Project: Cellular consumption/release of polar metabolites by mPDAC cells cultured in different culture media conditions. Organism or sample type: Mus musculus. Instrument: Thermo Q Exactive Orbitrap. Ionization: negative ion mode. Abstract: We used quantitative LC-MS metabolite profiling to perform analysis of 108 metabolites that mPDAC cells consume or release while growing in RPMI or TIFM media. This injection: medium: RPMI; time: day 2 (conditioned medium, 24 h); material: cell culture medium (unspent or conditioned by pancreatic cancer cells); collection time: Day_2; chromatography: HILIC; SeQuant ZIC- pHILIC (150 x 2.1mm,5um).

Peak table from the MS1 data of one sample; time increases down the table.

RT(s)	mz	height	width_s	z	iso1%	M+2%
613	257.048	2.1e4	8	-	-	-
613	162.961	2.0e4	6	-	-	-
613	196.905	2.0e4	11	-	-	-
614	355.981	1.1e5	10	-	-	-
614	136.045	9.1e4	5	-	-	-
614	106.042	8.6e4	6	-	-	-
614	225.112	4.9e4	12	-	-	-
614	261.008	2.0e4	8	-	-	-
616	358.991	2.2e5	8	1	13	-
616	283.010	1.3e5	8	-	-	-
616	234.923	5.0e4	13	-	-	-
616	290.121	4.3e4	8	-	-	-
616	237.082	4.0e4	7	-	-	-
616	155.948	3.7e4	15	-	-	-
616	147.039	3.6e4	7	-	-	-
616	182.014	3.3e4	8	-	-	-
616	227.080	2.3e4	7	-	-	-
617	282.012	2.0e5	8	1	21	-
617	316.113	1.6e5	11	-	-	-
617	249.999	1.2e5	11	-	-	-
617	279.002	1.0e5	8	-	-	-
617	208.085	9.6e4	15	-	-	-
617	280.000	8.3e4	8	-	-	-
617	293.131	6.7e4	7	-	-	-
617	234.072	6.1e4	6	-	-	-
617	185.024	5.5e4	8	-	-	-
617	256.097	4.3e4	8	-	-	-
617	307.010	3.0e4	21	-	-	-
617	129.028	2.9e4	11	-	-	-
617	265.085	2.7e4	12	-	-	-
617	199.956	2.5e4	13	-	-	-
617	234.993	2.3e4	7	-	-	-
617	108.043	2.0e4	7	-	-	-
617	141.021	1.9e4	13	-	-	-
618	150.024	2.1e5	8	-	-	-
618	106.043	1.1e5	8	-	-	-
618	203.035	6.5e4	10	-	-	-
618	290.140	6.3e4	10	-	-	-
618	237.007	6.1e4	7	-	-	-
618	334.102	6.1e4	24	-	-	-
618	293.178	5.6e4	52	-	-	-
618	159.031	5.3e4	72	-	-	-
618	280.009	5.2e4	8	-	-	-
618	109.050	4.1e4	13	-	-	-
618	242.963	3.2e4	30	-	-	-
618	171.068	3.2e4	29	-	-	-
618	200.025	3.1e4	11	-	-	-
618	78.919	3.1e4	17	-	-	-
618	200.058	2.9e4	10	-	-	-
618	169.021	2.7e4	7	-	-	-
618	256.238	2.6e4	27	-	-	-
618	159.067	2.1e4	15	-	-	-
618	337.970	2.0e4	11	-	-	-
619	198.956	1.7e5	83	-	-	-
619	172.021	5.1e4	7	-	-	-
619	354.084	5.1e4	11	-	-	-
619	188.094	4.7e4	17	-	-	-
619	281.099	4.2e4	6	-	-	-
619	127.898	3.7e4	11	-	-	-
619	284.953	3.3e4	5	-	-	-
619	80.966	3.3e4	12	-	-	-
619	87.046	3.0e4	27	-	-	-
619	130.958	2.8e4	17	-	-	-
619	295.096	2.6e4	5	-	-	-
619	227.131	2.5e4	19	-	-	-
620	326.112	1.3e5	9	-	-	-
620	327.027	9.3e4	15	-	-	-
620	266.942	9.0e4	8	-	-	-
620	397.991	7.7e4	15	-	-	-
620	94.990	6.5e4	15	-	-	-
620	115.004	5.7e4	8	-	-	-
620	86.025	4.2e4	11	-	-	-
620	135.031	3.9e4	32	-	-	-
620	175.063	3.2e4	19	-	-	-
620	301.056	2.7e4	11	-	-	-
620	78.036	2.3e4	11	-	-	-
620	126.021	1.9e4	11	-	-	-
622	152.061	2.0e5	13	-	-	-
622	317.098	2.0e5	12	-	-	-
622	403.008	1.9e5	13	1	30	-
622	219.067	1.6e5	10	-	-	-
622	151.055	1.4e5	14	-	-	-
622	100.041	1.3e5	42	-	-	-
622	151.074	1.2e5	9	-	-	-
622	151.081	1.1e5	12	-	-	-
622	188.964	1.1e5	6	-	-	-
622	78.960	7.5e4	9	-	-	-
622	381.102	6.2e4	11	-	-	-
622	75.029	5.1e4	9	-	-	-
622	638.036	4.6e4	8	-	-	-
622	350.361	4.1e4	33	-	-	-
622	104.004	2.9e4	45	-	-	-
622	506.353	2.9e4	19	-	-	-
622	500.058	2.6e4	5	-	-	-
622	311.171	2.6e4	25	-	-	-
622	85.194	2.5e4	21	-	-	-
622	237.872	2.5e4	28	-	-	-
622	107.594	2.2e4	31	-	-	-
622	85.200	1.9e4	7	-	-	-
623	326.030	1.7e5	14	1	17	-
